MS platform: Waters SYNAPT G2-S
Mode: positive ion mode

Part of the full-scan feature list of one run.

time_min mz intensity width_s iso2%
0.70 177.089 2.1e5 12 -
0.70 253.142 4.6e4 12 -
0.70 251.162 1.3e4 15 -
0.70 315.179 1.1e4 12 -
0.70 267.157 1.1e4 15 -
0.75 119.086 6.6e4 9 -
1.09 722.504 2.2e4 20 -
1.09 678.479 1.9e4 9 -
1.14 590.426 3.4e4 12 -
1.14 634.452 2.9e4 12 -
1.14 546.399 1.8e4 9 -
1.29 372.347 6.1e3 12 -
1.82 400.379 7.6e3 12 -
3.65 312.326 1.8e4 23 -
3.65 540.902 7.2e3 142 -
3.70 527.402 1.8e4 156 -
3.70 572.431 9.9e3 166 -
3.70 496.876 6.4e3 162 -
3.85 615.957 4.0e4 174 -
3.85 505.388 1.1e4 139 -
3.93 549.917 1.7e4 184 -
3.98 571.428 3.8e4 171 -
4.03 458.274 1.4e4 398 -
4.03 527.904 1.1e4 166 -
4.08 413.266 1.2e5 440 -
4.08 441.298 9.2e4 366 5
4.08 549.416 2.8e4 168 -
4.08 217.018 2.2e4 382 -
4.08 393.299 9.5e3 460 -
4.28 219.175 1.9e4 17 -
4.41 429.240 5.5e4 483 10
4.66 457.272 5.2e4 391 -
4.66 485.303 8.9e3 328 -
4.72 455.313 1.8e4 356 -
4.82 471.287 1.2e4 353 -
5.20 469.329 1.3e4 334 -
6.65 585.359 7.5e3 12 -
7.08 640.587 1.3e4 96 -
7.61 666.602 1.8e4 96 -
8.32 523.600 1.7e4 87 -
8.32 692.618 1.0e4 105 -
9.29 515.413 7.8e6 14 6
9.29 537.395 6.2e6 14 5
9.29 553.368 3.6e6 14 10
9.29 329.215 9.8e5 14 4
9.29 143.017 4.5e5 14 -
9.29 532.439 1.4e5 14 -
9.29 347.225 1.2e5 14 -
9.49 663.454 4.3e5 12 8
9.49 701.410 1.1e5 12 14
9.49 685.436 8.9e4 12 10
9.49 607.391 6.4e4 12 -
9.49 551.329 6.1e4 12 -
9.49 668.618 2.3e4 84 -
9.49 495.266 1.8e4 15 -
9.49 707.491 1.4e4 15 26
9.49 736.541 1.2e4 15 -
9.49 680.481 8.9e3 18 -
9.77 537.535 6.4e3 96 -
9.87 335.125 1.1e4 376 -
9.92 694.633 1.7e4 84 13
10.12 301.142 2.3e4 394 -
10.73 551.409 1.0e4 17 -
10.73 567.384 7.9e3 26 -
10.84 569.367 2.4e4 12 -
10.84 585.341 2.1e4 12 -
10.89 550.628 4.0e5 70 6
10.89 684.203 1.1e4 84 -
12.18 696.649 1.4e4 64 -
12.33 565.425 1.0e4 12 -
12.33 581.400 8.5e3 12 -
13.45 755.535 1.0e4 192 -
13.50 747.534 3.7e4 32 -
13.50 769.547 2.3e4 35 -
13.50 791.560 1.5e4 35 -
13.50 733.523 1.3e4 49 -
13.50 813.574 9.6e3 38 -
13.50 964.714 6.5e3 26 -
13.58 659.483 7.7e4 26 -
13.58 681.495 7.2e4 32 -
13.58 637.469 7.1e4 32 -
13.58 615.455 6.0e4 35 7
13.58 703.507 5.9e4 32 -
13.58 593.442 5.5e4 32 -
13.58 725.521 4.5e4 32 -
13.58 549.416 2.9e4 32 -
13.58 1080.799 1.8e4 29 23
13.58 1124.826 1.7e4 29 -
13.58 1168.851 1.5e4 29 -
13.58 562.916 6.8e3 26 -
13.58 473.320 6.5e3 72 -
13.58 388.394 6.4e3 218 -
13.58 731.522 6.4e3 122 -
13.58 584.929 6.3e3 32 -
13.63 758.222 7.6e4 20 55
13.63 149.023 3.9e4 213 -
13.63 578.660 3.3e4 17 -
13.63 904.693 1.8e4 32 -
13.63 1036.773 1.8e4 29 -
13.63 992.746 1.8e4 29 -
13.63 948.719 1.7e4 32 -
13.63 816.641 1.5e4 35 -
13.63 607.465 1.3e4 52 -
13.63 113.133 1.1e4 218 -
13.63 505.389 9.5e3 44 -
13.63 459.277 7.9e3 463 -
13.63 518.889 7.8e3 26 -
13.63 336.326 6.6e3 218 -
13.68 413.266 1.4e5 382 4
13.68 429.240 5.3e4 391 10
13.68 591.496 2.8e4 81 -
13.68 767.599 2.4e4 78 -
13.68 860.666 1.7e4 32 -
13.68 684.572 1.2e4 81 -
13.68 783.573 1.2e4 87 -
13.68 284.294 1.2e4 216 -
13.68 772.613 1.1e4 35 -
13.68 391.285 1.1e4 183 -
13.68 728.591 1.1e4 35 -
13.68 393.299 1.1e4 388 -
13.68 411.311 1.1e4 156 -
13.68 368.425 8.8e3 35 -
13.68 279.159 7.1e3 206 -
13.68 85.101 6.7e3 49 -
13.68 497.381 6.1e3 104 -
13.73 217.018 3.5e4 136 -
13.73 633.486 1.9e4 24 -
13.73 275.164 1.6e4 52 -
13.73 167.034 8.5e3 229 -
13.73 71.086 7.9e3 229 -
13.73 455.337 7.1e3 125 -
13.73 640.537 6.4e3 32 -
13.78 441.298 1.2e5 46 5
13.78 457.272 5.4e4 302 -
13.78 617.511 3.7e4 76 -
13.78 419.315 2.2e4 52 -
13.78 127.148 2.2e4 49 -
13.83 338.342 4.4e5 177 3
13.83 603.534 1.3e5 23 -
13.83 643.526 1.1e5 18 -
13.83 659.495 6.8e4 41 20
13.83 339.289 6.1e4 73 -
13.83 321.315 2.6e4 180 -
13.83 455.313 2.6e4 49 -
13.83 693.564 2.2e4 73 -
13.83 703.546 2.2e4 61 -
13.83 425.327 2.1e4 110 -
13.83 698.592 1.9e4 67 -
13.83 709.537 1.4e4 73 -
13.83 471.287 1.3e4 286 -
13.83 469.351 8.0e3 101 -
13.83 653.572 7.9e3 70 -
13.83 747.573 7.9e3 21 -
13.83 303.305 7.2e3 180 -
13.83 433.331 6.2e3 49 -
13.88 282.279 4.7e4 186 -
13.88 566.556 2.9e4 67 -
13.88 588.535 2.8e4 20 -
13.88 283.263 2.6e4 142 -
13.88 469.330 1.7e4 52 -
13.88 311.294 1.6e4 174 -
13.88 604.506 1.5e4 73 -
13.88 589.531 1.1e4 64 -
13.88 300.290 1.0e4 194 -
13.88 494.566 9.2e3 40 -
13.88 638.572 6.9e3 32 -
13.88 254.248 6.8e3 84 -
13.93 605.513 1.6e4 73 -
13.93 745.539 8.2e3 81 -
13.93 761.580 8.1e3 20 -
13.93 729.565 7.3e3 69 -
13.93 724.607 6.9e3 73 -
13.98 640.588 1.9e4 46 -
13.98 309.279 1.4e4 122 -
13.98 686.441 1.0e4 72 -
13.98 366.373 7.2e3 49 -
14.06 666.602 3.0e4 46 -
14.06 733.535 1.9e4 76 28
14.06 495.266 1.9e4 63 -
14.06 692.618 1.9e4 49 -
14.06 717.563 1.5e4 76 -
14.06 712.608 1.3e4 73 -
14.06 649.479 1.2e4 67 -
14.06 355.284 1.1e4 98 -
14.06 796.633 1.1e4 61 -
14.06 811.602 1.0e4 61 -
14.06 628.551 1.0e4 67 -
14.06 749.587 7.4e3 58 -
14.11 522.597 1.2e5 46 6
14.11 593.599 7.3e4 14 -
14.11 668.618 3.6e4 55 -
14.11 615.580 3.1e4 14 -
14.11 731.578 1.7e4 61 -
14.11 726.623 1.4e4 58 -
14.11 748.553 1.1e4 26 -
14.11 439.342 1.1e4 127 -
14.11 691.494 1.0e4 84 -
14.11 675.512 9.1e3 72 -
14.11 654.572 8.0e3 73 -
14.11 631.527 7.5e3 61 -
14.16 536.613 7.9e3 49 -
14.16 548.613 7.0e3 49 -
14.21 647.459 2.2e5 9 -
14.21 832.241 1.7e5 15 63
14.21 750.407 3.7e4 9 -
14.21 694.633 3.3e4 58 -
14.21 773.572 6.4e3 47 -
14.21 621.444 6.2e3 241 -
14.26 761.573 2.4e4 55 -
14.26 696.648 2.2e4 66 -
14.26 745.593 2.0e4 52 -
14.26 740.639 1.6e4 52 -
14.26 689.530 1.1e4 87 -
14.26 563.466 9.9e3 139 -
14.26 561.451 8.6e3 75 -
14.26 397.295 6.6e3 142 -
14.31 550.628 1.2e6 53 5
14.31 624.629 2.9e4 20 -
14.31 685.435 2.0e4 66 -
14.31 795.630 1.9e4 61 -
14.31 467.373 1.7e4 58 -
14.31 787.587 1.2e4 41 -
14.31 739.569 1.0e4 75 -
14.31 771.610 1.0e4 41 -
14.31 766.654 8.8e3 41 -
14.31 283.282 8.6e3 215 -
14.31 587.466 7.4e3 64 -
14.31 285.242 6.2e3 69 -
14.36 663.454 2.2e5 63 9
14.36 705.501 8.9e4 52 14
14.36 607.391 4.0e4 66 -
14.36 551.329 3.5e4 66 -
14.36 579.534 3.4e4 55 -
14.36 619.526 2.2e4 44 -
14.36 813.598 1.9e4 41 -
14.36 589.480 1.6e4 78 -
14.36 727.482 1.5e4 52 -
14.36 797.628 1.4e4 41 -
14.36 743.457 1.3e4 55 -
14.36 493.388 1.2e4 46 -
14.36 792.669 1.1e4 38 -
14.36 635.499 9.7e3 49 -
14.36 314.278 7.8e3 110 -
14.36 736.539 7.8e3 90 -
14.36 665.530 7.4e3 72 -
14.36 575.467 6.8e3 69 -
14.41 684.203 2.3e4 69 47
14.41 605.546 2.2e4 52 -
14.41 645.539 1.7e4 49 -
14.41 537.534 1.4e4 66 -
14.41 697.652 9.8e3 66 -
14.41 538.523 8.4e3 75 -
14.41 605.460 8.3e3 90 -
14.41 681.601 7.4e3 43 -
14.41 559.514 7.3e3 63 -
14.41 670.560 6.9e3 66 -
14.47 721.594 1.5e4 49 -
14.47 615.496 1.3e4 84 -
14.47 737.563 1.2e4 52 -
14.47 441.322 8.7e3 200 -
14.47 560.505 8.6e3 75 -
14.47 602.522 7.2e3 75 -
14.47 777.556 6.4e3 111 -
14.47 749.536 6.2e3 93 -
14.54 310.310 6.2e4 84 -
14.54 328.321 2.3e4 165 -
14.54 641.512 1.4e4 84 -
14.54 632.541 1.3e4 43 -
14.54 595.587 1.3e4 43 -
14.54 483.368 1.1e4 107 -
14.54 657.486 1.1e4 180 -
14.54 577.481 1.0e4 84 -
14.54 327.290 8.3e3 90 -
14.54 631.471 7.5e3 194 -
14.59 719.522 2.7e4 76 21
14.59 603.497 1.1e4 93 -
14.64 906.260 1.6e5 12 76
14.64 621.486 4.0e4 12 -
14.64 565.566 3.1e4 81 -
14.64 661.533 2.8e4 43 -
14.64 677.511 2.5e4 43 -
14.64 656.582 2.5e4 43 -
14.64 587.548 1.7e4 78 -
14.64 775.591 1.1e4 55 -
14.64 876.800 9.1e3 26 -
14.64 759.609 8.5e3 49 -
14.64 593.551 7.5e3 43 -
14.64 754.654 7.3e3 40 -
14.64 481.391 6.6e3 58 -
14.70 383.317 2.6e4 49 -
14.70 682.599 1.9e4 38 -
14.70 687.552 1.6e4 35 -
14.70 409.332 1.1e4 38 -
14.75 668.654 7.9e3 23 -
14.75 708.613 7.7e3 32 -
14.75 713.569 6.4e3 32 -
14.80 789.606 1.7e4 38 -
14.80 773.624 1.4e4 38 -
14.80 768.670 1.0e4 35 -
14.80 902.816 8.5e3 23 -
14.80 495.404 7.1e3 44 -
14.80 648.628 6.1e3 17 -
14.85 815.613 7.3e3 55 -
14.85 411.396 6.3e3 119 -
14.90 607.565 3.0e4 32 -
14.90 703.506 2.5e4 274 -
14.90 341.304 1.9e4 67 -
14.90 647.557 1.8e4 26 -
14.90 663.532 1.1e4 20 -
14.95 596.597 7.0e3 69 -
15.03 980.279 1.7e5 20 -
15.03 982.278 1.5e5 20 -
15.03 273.258 9.7e3 84 -
15.08 904.832 3.0e4 20 -
15.08 684.613 1.9e4 34 -
15.08 479.481 1.4e4 40 -
15.13 930.849 2.7e4 18 -
15.13 689.568 2.2e4 37 -
15.13 705.540 2.0e4 34 -
15.13 411.347 1.8e4 40 -
15.13 731.560 1.5e4 29 -
15.13 710.628 1.4e4 29 -
15.13 531.514 8.4e3 32 -
15.13 437.362 7.0e3 18 -
15.13 621.582 6.6e3 21 -
15.13 855.651 6.2e3 29 -
15.18 757.575 1.7e4 26 -
15.18 741.600 1.6e4 26 -
15.18 715.583 1.5e4 29 -
15.18 736.645 1.4e4 26 -
15.18 732.831 7.6e3 12 -
15.18 835.606 7.0e3 18 -
15.23 817.641 1.2e4 58 45
15.23 956.863 9.4e3 15 -
15.23 801.655 9.1e3 58 -
15.23 721.478 9.1e3 29 -
15.23 841.680 8.6e3 61 -
15.23 703.581 7.5e3 26 -
15.23 719.556 7.0e3 18 -
15.23 843.649 6.5e3 49 -
15.28 729.599 1.5e4 29 -
15.28 745.576 1.5e4 29 -
15.28 493.497 1.4e4 35 -
15.28 783.588 1.3e4 26 -
15.28 724.644 1.3e4 26 -
15.28 762.660 1.1e4 26 -
15.28 676.658 7.7e3 20 -
15.28 768.615 6.6e3 20 -
15.33 1054.297 2.1e5 14 103
15.33 906.848 4.1e4 17 -
15.33 519.512 9.2e3 32 -
15.33 857.666 8.6e3 52 -
15.33 803.624 7.5e3 55 -
15.33 787.638 6.3e3 44 -
15.38 755.615 2.6e4 26 -
15.38 771.590 2.6e4 23 -
15.38 750.660 2.4e4 23 -
15.38 635.597 1.3e4 29 -
15.38 829.687 1.0e4 53 -
15.38 849.625 8.9e3 20 -
15.38 883.682 8.8e3 35 -
15.38 855.700 7.6e3 44 -
15.38 871.681 7.3e3 41 -
15.38 675.586 6.7e3 17 -
15.38 833.654 6.3e3 44 -
15.38 816.682 6.2e3 32 -
15.43 932.863 3.9e4 17 -
15.43 929.721 3.3e4 14 -
15.43 913.742 2.6e4 23 -
15.43 908.789 1.7e4 14 -
15.43 859.681 9.6e3 61 -
15.43 867.700 8.2e3 32 -
15.51 743.615 6.4e4 23 -
15.51 759.590 5.9e4 20 -
15.51 717.598 3.1e4 23 -
15.51 733.572 2.8e4 23 -
15.51 712.645 2.4e4 26 -
15.51 958.879 2.2e4 17 -
15.51 439.377 1.9e4 55 -
15.51 776.675 1.7e4 23 -
15.51 797.606 1.6e4 23 -
15.51 781.631 1.5e4 20 -
15.51 661.612 9.7e3 23 -
15.51 701.602 6.7e3 17 -
15.56 738.660 6.2e4 23 -
15.56 649.613 1.6e4 23 -
15.56 843.702 1.4e4 52 39
15.56 465.393 1.4e4 44 -
15.56 863.643 1.2e4 32 -
15.56 796.706 7.3e3 32 -
15.56 830.695 7.1e3 32 -
15.56 689.604 6.5e3 12 -
15.61 1129.317 2.3e5 9 59
15.61 1128.317 2.0e5 9 -
15.61 764.675 1.0e5 18 -
15.61 785.605 8.0e4 23 -
15.61 769.631 7.9e4 23 -
15.61 533.529 6.6e4 24 -
15.61 507.513 3.8e4 24 -
15.61 731.613 2.3e4 23 -
